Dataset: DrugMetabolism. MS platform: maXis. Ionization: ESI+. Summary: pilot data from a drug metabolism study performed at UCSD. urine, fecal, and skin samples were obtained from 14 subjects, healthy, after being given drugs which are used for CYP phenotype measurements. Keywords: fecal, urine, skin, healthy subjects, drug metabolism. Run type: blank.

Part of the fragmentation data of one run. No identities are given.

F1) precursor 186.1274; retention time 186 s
75.044:13 84.959:12 126.082:11 127.094:47 128.950:11 144.858:14 145.102:29 161.969:7 163.117:100 163.941:11 165.110:10 186.129:14

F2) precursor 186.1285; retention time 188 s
84.960:10 90.040:11 93.035:6 127.094:38 145.103:22 151.065:12 157.960:7 163.001:12 163.115:100 175.954:14 181.103:10 186.130:31

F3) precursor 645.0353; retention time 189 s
216.139:49 254.123:33 288.868:44 389.839:25 414.736:51 414.883:27 440.890:52 442.762:44 452.928:75 453.976:30 475.775:48 484.960:40 486.885:25 495.834:100 500.141:33 501.891:60 502.139:68 510.241:37 512.815:37 514.995:48 522.860:49 547.001:30 596.949:35 600.835:71 604.297:65 614.999:46 645.038:51

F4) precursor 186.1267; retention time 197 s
75.027:5 77.022:6 93.034:6 99.062:23 104.056:10 115.055:8 117.978:6 126.958:6 127.093:12 143.087:9 144.089:9 145.102:35 163.115:100 164.077:10 181.097:7 181.124:44 186.127:31

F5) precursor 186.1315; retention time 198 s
75.025:8 79.018:15 84.958:7 89.043:8 107.050:8 127.096:10 144.993:13 145.105:37 146.105:6 162.999:8 163.063:6 163.113:100 164.108:6 181.125:33 182.133:12 186.128:14

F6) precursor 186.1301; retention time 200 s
89.040:5 93.038:9 127.091:14 143.084:6 144.992:5 145.103:20 145.126:6 146.101:9 161.133:5 162.974:4 163.114:100 164.112:6 164.140:5 181.126:18 186.132:5

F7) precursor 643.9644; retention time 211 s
222.901:72 366.960:100 461.006:51 480.665:51 492.876:77 498.191:49 504.907:40 523.766:45 527.210:34 541.734:34 548.787:66 583.065:60 595.008:51 621.999:60

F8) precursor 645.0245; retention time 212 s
143.044:59 145.098:30 235.044:35 291.199:40 294.860:54 296.940:71 304.913:100 326.823:41 331.925:48 442.950:32 444.811:30 446.823:51 463.017:40 463.749:41 486.756:41 509.034:48 515.830:54 540.835:38 559.036:38 576.797:41 582.947:40 585.677:30 598.034:32

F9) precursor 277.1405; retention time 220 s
82.944:5 88.077:7 134.965:7 211.984:5 219.131:5 228.927:6 243.046:7 245.208:10 250.889:5 271.096:6 275.277:13 277.138:100

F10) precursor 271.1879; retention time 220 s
134.996:12 192.993:8 271.185:100

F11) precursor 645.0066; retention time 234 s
117.998:88 180.896:100 318.877:45 330.841:64 361.124:41 372.868:67 406.708:43 470.012:45 495.005:45 506.690:52 512.767:48 524.811:41 526.807:52 545.838:38 553.007:57 580.799:50 599.112:43 620.004:60

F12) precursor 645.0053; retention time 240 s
80.950:49 330.912:38 334.768:66 344.853:77 354.357:38 354.708:49 354.928:45 356.210:43 356.953:40 428.827:40 436.942:66 450.843:45 468.763:51 481.004:53 484.866:100 490.800:43 508.831:49 518.813:57 529.010:34 534.970:72 536.687:47 540.693:43 542.980:36 549.426:74 583.049:38 590.667:40 600.993:43 642.147:45 645.002:83

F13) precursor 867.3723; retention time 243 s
453.167:100 454.170:25 455.166:12

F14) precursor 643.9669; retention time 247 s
158.961:47 257.858:53 304.903:49 352.849:77 353.002:88 403.066:88 408.839:51 429.747:42 456.872:67 459.175:63 462.846:37 471.768:60 482.826:40 490.926:86 516.986:81 524.743:40 535.944:100 576.951:72 599.030:67 642.311:37

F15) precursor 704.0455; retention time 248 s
82.945:9 135.000:8 256.818:5 310.983:5 480.864:5 484.795:9 511.923:7 545.721:12 545.799:6 553.195:5 568.843:7 574.962:5 580.026:6 587.133:5 607.752:5 644.007:100 644.930:7 645.011:12 646.014:5 658.944:7 664.937:5 688.001:10

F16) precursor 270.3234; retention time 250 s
80.948:100 83.019:100 134.985:65 186.224:68 186.900:100 211.168:50 217.988:100 246.925:100 254.240:82

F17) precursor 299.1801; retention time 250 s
80.945:100 258.035:54 265.960:36 280.262:61 293.132:32

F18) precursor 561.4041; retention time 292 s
128.953:9 268.907:9 282.279:8 288.157:9 305.799:5 306.944:8 308.213:6 311.307:13 318.907:9 363.247:5 386.181:9 386.733:11 397.151:5 415.192:9 449.798:5 458.802:9 468.077:10 517.216:7 522.962:5 559.328:6 561.401:100

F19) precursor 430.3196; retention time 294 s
126.982:27 183.058:36 216.976:40 221.141:24 259.970:27 370.776:20 413.284:26 430.320:100

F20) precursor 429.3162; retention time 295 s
147.062:5 153.125:6 156.070:6 171.100:6 172.974:6 175.950:3 226.948:11 242.865:4 259.916:4 310.869:7 325.329:4 340.803:3 354.892:4 360.913:4 369.217:6 371.043:4 373.205:3 385.711:5 408.313:4 413.164:5 427.193:7 427.308:5 427.352:3 429.318:100

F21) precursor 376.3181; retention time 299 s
135.006:16 173.891:5 202.918:8 260.952:17 305.145:7 311.065:8 336.992:7 373.695:5 374.147:10 374.245:7 376.323:100

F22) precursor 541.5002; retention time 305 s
80.947:5 175.983:7 177.089:10 193.084:5 203.982:3 209.069:7 252.096:4 268.908:6 271.201:7 290.218:5 300.811:11 309.908:7 312.302:6 364.869:6 456.847:4 485.776:4 486.204:7 526.456:4 539.499:4 541.500:100

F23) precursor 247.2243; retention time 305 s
107.959:10 124.086:100 145.954:9 165.115:7 203.141:17 206.152:8 213.136:11

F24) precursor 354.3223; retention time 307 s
77.006:8 83.082:11 89.036:11 95.084:8 99.061:12 101.041:7 107.051:9 111.111:9 118.073:9 123.047:10 128.086:12 131.090:31 133.065:11 177.128:10 187.141:7 212.161:10 266.243:7 289.216:7 290.288:10 295.279:19 299.130:12 308.300:8 311.197:10 311.278:14 313.293:31 314.284:18 315.272:10 331.231:7 331.303:100 332.309:23 333.181:9 333.658:9 335.292:24 349.304:7 352.320:13 352.356:13

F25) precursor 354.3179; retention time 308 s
78.005:4 81.068:11 82.943:7 91.057:6 93.037:11 95.013:14 99.113:7 113.076:7 117.072:6 121.064:7 127.095:11 129.071:13 148.080:5 173.130:7 181.125:6 205.165:9 225.200:9 253.284:5 267.253:9 296.296:4 298.248:9 312.189:5 313.291:41 314.296:7 331.272:7 331.303:100 332.303:20 333.310:4 335.292:8 338.338:5 349.314:14 350.312:6 352.260:6 352.316:5 354.317:68

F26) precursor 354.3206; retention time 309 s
77.007:13 80.947:6 98.105:8 99.062:5 115.055:8 129.070:6 130.075:15 131.085:18 147.081:9 149.097:6 216.006:7 253.233:6 267.253:5 286.183:7 289.238:6 295.287:9 304.818:6 307.263:7 313.291:35 314.295:23 331.269:8 331.302:100 332.301:31 335.297:7 338.331:12 349.319:9 352.251:7 354.317:53

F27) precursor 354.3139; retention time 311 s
75.024:5 77.005:21 89.043:5 99.057:7 109.101:5 111.116:10 113.078:10 121.069:9 123.118:5 129.068:7 131.087:23 147.089:6 149.131:5 167.141:5 203.028:6 218.915:5 237.199:6 248.212:7 285.254:6 293.263:7 293.890:5 296.290:5 303.266:5 310.318:6 311.268:5 313.290:34 314.284:11 331.258:6 331.304:100 332.304:34 333.313:5 335.289:15 336.307:6 338.340:10 352.360:6 354.318:60

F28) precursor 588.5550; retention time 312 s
138.905:65 223.883:60 239.892:39 256.821:100 354.079:68 374.266:42 387.974:33 394.825:74 415.277:42 417.812:53 449.996:39 452.832:51 485.140:53 517.379:63 526.138:47 527.220:49 550.853:28 586.037:61 586.348:32

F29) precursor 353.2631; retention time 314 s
77.007:6 89.042:8 90.975:7 95.016:15 99.062:16 101.057:11 113.078:8 116.969:8 127.091:6 131.086:11 141.113:12 143.037:7 182.193:7 191.141:5 251.272:6 253.279:7 261.237:12 275.228:8 285.269:7 293.240:6 295.283:7 313.292:32 325.177:8 331.302:100 332.304:6 335.296:17 351.188:9 351.236:7 351.347:4

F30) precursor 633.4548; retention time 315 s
125.131:9 207.133:10 229.214:7 244.120:8 244.927:10 254.923:10 283.930:5 284.922:6 285.803:6 301.142:7 333.272:7 353.264:12 377.309:10 462.942:9 630.492:7 633.460:100

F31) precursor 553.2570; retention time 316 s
152.963:8 175.974:8 184.090:4 224.879:7 226.951:6 231.881:4 298.342:11 314.286:7 318.904:4 346.993:7 352.729:4 355.068:9 358.764:5 375.252:6 406.929:7 437.460:6 450.800:4 460.807:6 470.003:8 485.859:7 494.278:4 502.615:5 505.188:6 514.579:9 548.188:7 550.391:8 550.629:30 551.627:22 553.256:100

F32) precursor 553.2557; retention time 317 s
138.905:4 158.966:2 184.886:5 230.837:4 288.106:5 299.158:4 319.266:4 339.197:3 361.745:5 370.800:8 376.318:6 387.254:3 388.064:2 390.917:3 397.039:4 411.187:3 414.179:4 419.194:3 420.152:4 433.210:3 493.018:4 524.170:3 544.197:5 550.628:39 550.801:3 551.305:5 551.362:3 551.602:7 551.636:8 553.258:100

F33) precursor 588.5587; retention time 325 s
124.036:5 128.951:13 196.970:6 217.071:9 251.124:6 260.950:10 271.922:5 272.862:9 400.746:6 406.298:6 414.196:8 470.845:8 471.349:7 472.771:10 473.183:8 475.833:5 543.085:5 546.196:8 563.256:6 588.555:100

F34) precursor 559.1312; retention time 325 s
90.982:13 167.012:7 225.069:5 239.228:7 275.150:7 323.129:4 331.122:5 374.089:4 409.847:4 465.368:5 482.765:6 489.737:4 556.315:4 556.403:7 559.133:100

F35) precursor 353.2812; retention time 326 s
76.991:8 77.004:22 83.084:21 85.098:16 114.083:23 117.073:46 129.073:24 131.087:16 147.085:16 157.108:14 183.007:12 199.026:19 202.990:14 219.183:22 227.129:14 230.071:19 235.131:17 267.259:19 296.281:17 307.152:14 312.271:9 313.290:100 331.308:67 331.690:16 335.299:10 336.293:18 351.144:11 351.245:12

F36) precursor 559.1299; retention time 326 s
138.906:3 155.140:4 209.003:4 281.265:3 287.002:5 301.062:6 301.209:62 302.210:11 305.019:5 305.235:5 355.053:4 356.074:5 358.065:3 371.103:3 373.107:5 387.161:3 401.136:3 403.742:3 519.246:4 519.356:4 523.218:3 555.525:3 557.298:8 557.496:4 559.131:100

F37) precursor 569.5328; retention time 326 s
80.939:1 102.949:1 123.116:1 217.849:1 239.237:2 270.113:1 274.232:1 282.276:3 283.280:2 295.279:1 299.126:1 299.299:3 300.304:2 302.796:1 309.323:3 311.314:1 312.318:1 313.291:2 314.288:1 317.247:2 327.337:1 331.302:2 337.158:2 368.354:1 369.176:1 386.743:1 400.255:1 440.233:1 467.367:1 536.757:2 551.525:6 552.531:3 553.523:2 566.423:1 566.570:4 569.530:100

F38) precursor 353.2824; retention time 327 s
75.027:12 77.005:22 93.032:11 95.083:9 101.041:17 101.059:10 103.057:7 115.111:7 117.073:11 120.056:12 121.065:10 128.091:8 128.980:11 129.048:9 131.089:15 135.080:10 149.082:8 161.100:7 181.082:11 183.134:6 191.026:7 196.996:6 266.994:5 281.169:6 293.095:8 313.294:23 314.298:8 327.981:7 331.300:100 332.302:7 333.283:7 349.322:9 350.073:5 351.137:5 351.167:6 351.236:9

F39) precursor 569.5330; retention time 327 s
77.020:2 111.061:2 117.037:4 123.993:2 147.079:2 160.980:2 165.088:2 182.866:2 264.852:2 283.279:3 284.814:1 289.088:2 299.294:1 300.304:4 300.841:2 310.170:2 311.310:4 312.318:2 313.295:2 328.345:2 329.175:2 333.220:2 339.137:2 381.178:2 421.764:2 461.882:2 471.071:2 499.545:2 510.266:2 510.404:3 528.994:2 551.518:4 552.520:6 557.716:2 566.581:6 569.533:100

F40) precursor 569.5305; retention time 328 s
115.961:6 200.863:7 253.023:5 282.283:17 283.280:23 284.810:5 294.810:12 299.327:4 300.306:4 309.321:6 310.270:6 310.338:13 311.286:6 327.331:16 333.247:6 383.325:5 424.304:6 434.739:6 453.412:6 468.235:10 469.152:8 503.405:4 508.710:4 524.757:6 552.528:6 566.567:7 567.574:7 567.633:5 569.535:100
